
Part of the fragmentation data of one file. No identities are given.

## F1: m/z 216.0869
166.0869|100 137.0618|56 149.0608|47 121.0641|42 91.0560|12 131.0477|11 103.0530|9 123.0414|8 119.0494|7 77.0390|4.
